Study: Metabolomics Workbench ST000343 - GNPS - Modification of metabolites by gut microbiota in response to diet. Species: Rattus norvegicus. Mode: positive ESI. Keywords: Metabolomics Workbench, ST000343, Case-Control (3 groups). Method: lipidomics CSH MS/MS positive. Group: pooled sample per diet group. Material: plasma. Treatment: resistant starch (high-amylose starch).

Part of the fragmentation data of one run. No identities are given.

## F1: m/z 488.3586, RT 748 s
BEGIN PEAKS
m/z: 45.032; Int: 100
m/z: 87.915; Int: 11
m/z: 103.053; Int: 10
m/z: 108.899; Int: 11
m/z: 112.910; Int: 9
m/z: 113.136; Int: 20
m/z: 121.064; Int: 41
m/z: 128.977; Int: 12
m/z: 155.953; Int: 10
m/z: 184.978; Int: 22
m/z: 203.231; Int: 29
m/z: 219.817; Int: 12
m/z: 277.212; Int: 32
m/z: 290.146; Int: 33
m/z: 371.659; Int: 11
m/z: 372.024; Int: 12
m/z: 373.132; Int: 14
m/z: 379.068; Int: 12
m/z: 423.724; Int: 9
m/z: 479.308; Int: 10
END PEAKS

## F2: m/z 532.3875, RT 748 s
BEGIN PEAKS
m/z: 45.032; Int: 38
m/z: 57.068; Int: 24
m/z: 58.044; Int: 10
m/z: 89.007; Int: 23
m/z: 89.059; Int: 43
m/z: 104.991; Int: 31
m/z: 121.063; Int: 57
m/z: 131.903; Int: 18
m/z: 133.082; Int: 53
m/z: 143.010; Int: 22
m/z: 147.094; Int: 10
m/z: 163.109; Int: 9
m/z: 165.085; Int: 10
m/z: 203.049; Int: 9
m/z: 233.189; Int: 36
m/z: 263.138; Int: 21
m/z: 277.213; Int: 100
m/z: 277.275; Int: 13
m/z: 341.809; Int: 12
m/z: 358.145; Int: 11
m/z: 359.869; Int: 10
m/z: 363.213; Int: 9
m/z: 375.833; Int: 8
m/z: 419.210; Int: 9
m/z: 423.822; Int: 15
m/z: 441.156; Int: 31
m/z: 441.240; Int: 10
m/z: 443.773; Int: 8
m/z: 451.980; Int: 9
m/z: 459.546; Int: 8
m/z: 465.315; Int: 9
m/z: 514.175; Int: 15
m/z: 515.348; Int: 21
END PEAKS

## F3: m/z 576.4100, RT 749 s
BEGIN PEAKS
m/z: 45.033; Int: 76
m/z: 45.052; Int: 18
m/z: 46.955; Int: 11
m/z: 49.044; Int: 11
m/z: 89.053; Int: 18
m/z: 121.060; Int: 17
m/z: 133.085; Int: 100
m/z: 177.100; Int: 19
m/z: 193.841; Int: 10
m/z: 221.141; Int: 37
m/z: 233.188; Int: 28
m/z: 321.224; Int: 24
m/z: 323.043; Int: 11
m/z: 327.756; Int: 9
m/z: 339.656; Int: 10
m/z: 340.312; Int: 10
m/z: 354.428; Int: 13
m/z: 374.142; Int: 10
m/z: 376.390; Int: 11
m/z: 398.321; Int: 10
m/z: 508.382; Int: 11
m/z: 542.131; Int: 9
m/z: 559.371; Int: 29
m/z: 566.540; Int: 10
END PEAKS

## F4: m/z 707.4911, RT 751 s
BEGIN PEAKS
m/z: 45.046; Int: 100
m/z: 87.076; Int: 6
m/z: 155.874; Int: 5
m/z: 256.824; Int: 6
m/z: 256.881; Int: 6
m/z: 269.868; Int: 8
m/z: 279.089; Int: 8
m/z: 281.860; Int: 6
m/z: 306.032; Int: 6
m/z: 325.339; Int: 5
m/z: 358.276; Int: 13
m/z: 361.671; Int: 6
m/z: 384.693; Int: 5
m/z: 440.996; Int: 6
m/z: 470.359; Int: 12
m/z: 491.405; Int: 6
m/z: 500.963; Int: 6
m/z: 508.240; Int: 5
m/z: 522.396; Int: 14
m/z: 551.668; Int: 6
m/z: 590.914; Int: 5
m/z: 607.395; Int: 13
m/z: 607.558; Int: 6
m/z: 609.928; Int: 6
m/z: 663.442; Int: 15
m/z: 663.483; Int: 11
m/z: 700.776; Int: 12
m/z: 702.907; Int: 6
m/z: 707.483; Int: 12
END PEAKS

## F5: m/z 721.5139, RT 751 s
BEGIN PEAKS
m/z: 59.014; Int: 5
m/z: 59.061; Int: 100
m/z: 59.085; Int: 18
m/z: 82.100; Int: 5
m/z: 197.215; Int: 4
m/z: 212.856; Int: 17
m/z: 230.238; Int: 10
m/z: 278.189; Int: 5
m/z: 336.759; Int: 4
m/z: 368.762; Int: 5
m/z: 370.109; Int: 5
m/z: 376.401; Int: 4
m/z: 397.270; Int: 17
m/z: 397.346; Int: 7
m/z: 404.689; Int: 11
m/z: 499.678; Int: 4
m/z: 547.583; Int: 4
m/z: 590.467; Int: 6
m/z: 608.525; Int: 4
END PEAKS

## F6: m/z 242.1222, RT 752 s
BEGIN PEAKS
m/z: 67.934; Int: 42
m/z: 72.070; Int: 6
m/z: 77.042; Int: 12
m/z: 92.054; Int: 6
m/z: 106.065; Int: 100
m/z: 126.979; Int: 9
m/z: 142.025; Int: 6
m/z: 155.876; Int: 8
m/z: 166.120; Int: 7
m/z: 169.057; Int: 11
m/z: 170.884; Int: 8
m/z: 185.025; Int: 7
m/z: 189.207; Int: 13
m/z: 192.966; Int: 10
END PEAKS

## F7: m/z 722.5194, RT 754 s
BEGIN PEAKS
m/z: 48.048; Int: 6
m/z: 59.062; Int: 100
m/z: 60.074; Int: 5
m/z: 175.945; Int: 4
m/z: 274.791; Int: 27
m/z: 313.724; Int: 5
m/z: 345.952; Int: 5
m/z: 376.089; Int: 5
m/z: 397.256; Int: 5
m/z: 411.006; Int: 6
m/z: 413.099; Int: 10
m/z: 439.176; Int: 13
m/z: 439.247; Int: 6
m/z: 468.467; Int: 5
m/z: 471.132; Int: 7
m/z: 489.115; Int: 6
m/z: 495.272; Int: 8
m/z: 495.962; Int: 12
m/z: 508.564; Int: 6
m/z: 540.715; Int: 5
m/z: 570.800; Int: 7
m/z: 607.403; Int: 6
m/z: 643.254; Int: 8
m/z: 649.882; Int: 5
m/z: 663.447; Int: 31
m/z: 663.541; Int: 6
m/z: 663.601; Int: 8
END PEAKS

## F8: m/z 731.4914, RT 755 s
BEGIN PEAKS
m/z: 49.904; Int: 18
m/z: 69.045; Int: 100
m/z: 69.087; Int: 9
m/z: 99.068; Int: 9
m/z: 109.103; Int: 7
m/z: 114.920; Int: 6
m/z: 187.892; Int: 10
m/z: 192.157; Int: 6
m/z: 219.121; Int: 38
m/z: 221.130; Int: 9
m/z: 235.044; Int: 6
m/z: 279.088; Int: 6
m/z: 313.659; Int: 8
m/z: 313.696; Int: 7
m/z: 367.737; Int: 10
m/z: 377.740; Int: 6
m/z: 388.747; Int: 8
m/z: 411.065; Int: 6
m/z: 513.590; Int: 8
m/z: 551.336; Int: 9
m/z: 607.010; Int: 7
m/z: 615.488; Int: 7
m/z: 660.680; Int: 9
m/z: 663.456; Int: 14
m/z: 664.300; Int: 6
m/z: 669.820; Int: 6
m/z: 670.741; Int: 6
m/z: 673.690; Int: 9
m/z: 714.464; Int: 11
m/z: 724.281; Int: 7
END PEAKS

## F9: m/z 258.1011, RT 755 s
BEGIN PEAKS
m/z: 53.040; Int: 8
m/z: 53.052; Int: 8
m/z: 67.880; Int: 10
m/z: 91.996; Int: 12
m/z: 93.056; Int: 92
m/z: 106.069; Int: 100
m/z: 106.128; Int: 34
m/z: 108.079; Int: 8
m/z: 117.970; Int: 7
m/z: 159.084; Int: 22
m/z: 165.159; Int: 9
m/z: 196.989; Int: 8
m/z: 219.124; Int: 7
m/z: 232.287; Int: 7
m/z: 240.081; Int: 9
m/z: 240.126; Int: 7
END PEAKS

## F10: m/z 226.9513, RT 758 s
BEGIN PEAKS
m/z: 42.011; Int: 7
m/z: 78.032; Int: 28
m/z: 90.977; Int: 26
m/z: 93.051; Int: 24
m/z: 106.065; Int: 100
m/z: 106.103; Int: 11
m/z: 106.902; Int: 6
m/z: 135.891; Int: 7
m/z: 187.130; Int: 12
m/z: 193.956; Int: 7
m/z: 200.185; Int: 6
m/z: 208.869; Int: 7
m/z: 216.238; Int: 7
END PEAKS

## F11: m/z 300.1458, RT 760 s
BEGIN PEAKS
m/z: 59.035; Int: 7
m/z: 59.049; Int: 5
m/z: 77.040; Int: 16
m/z: 92.980; Int: 6
m/z: 93.057; Int: 21
m/z: 99.079; Int: 5
m/z: 106.063; Int: 100
m/z: 106.095; Int: 13
m/z: 108.979; Int: 12
m/z: 147.020; Int: 4
m/z: 153.873; Int: 5
m/z: 165.039; Int: 5
m/z: 178.016; Int: 6
m/z: 184.020; Int: 7
m/z: 218.754; Int: 6
m/z: 226.822; Int: 7
m/z: 255.165; Int: 5
m/z: 282.163; Int: 13
m/z: 300.145; Int: 22
END PEAKS

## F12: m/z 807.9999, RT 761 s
BEGIN PEAKS
m/z: 65.019; Int: 7
m/z: 66.001; Int: 8
m/z: 103.040; Int: 7
m/z: 122.982; Int: 7
m/z: 131.176; Int: 11
m/z: 165.965; Int: 9
m/z: 176.004; Int: 10
m/z: 178.883; Int: 7
m/z: 243.224; Int: 8
m/z: 324.045; Int: 11
m/z: 341.309; Int: 7
m/z: 357.152; Int: 8
m/z: 372.910; Int: 9
m/z: 452.310; Int: 7
m/z: 483.366; Int: 7
m/z: 487.090; Int: 8
m/z: 493.942; Int: 7
m/z: 503.061; Int: 7
m/z: 504.505; Int: 7
m/z: 507.606; Int: 7
m/z: 542.368; Int: 7
m/z: 603.745; Int: 9
m/z: 621.745; Int: 7
m/z: 625.633; Int: 7
m/z: 627.978; Int: 15
m/z: 690.233; Int: 7
m/z: 767.972; Int: 8
m/z: 779.569; Int: 17
m/z: 807.998; Int: 100
END PEAKS
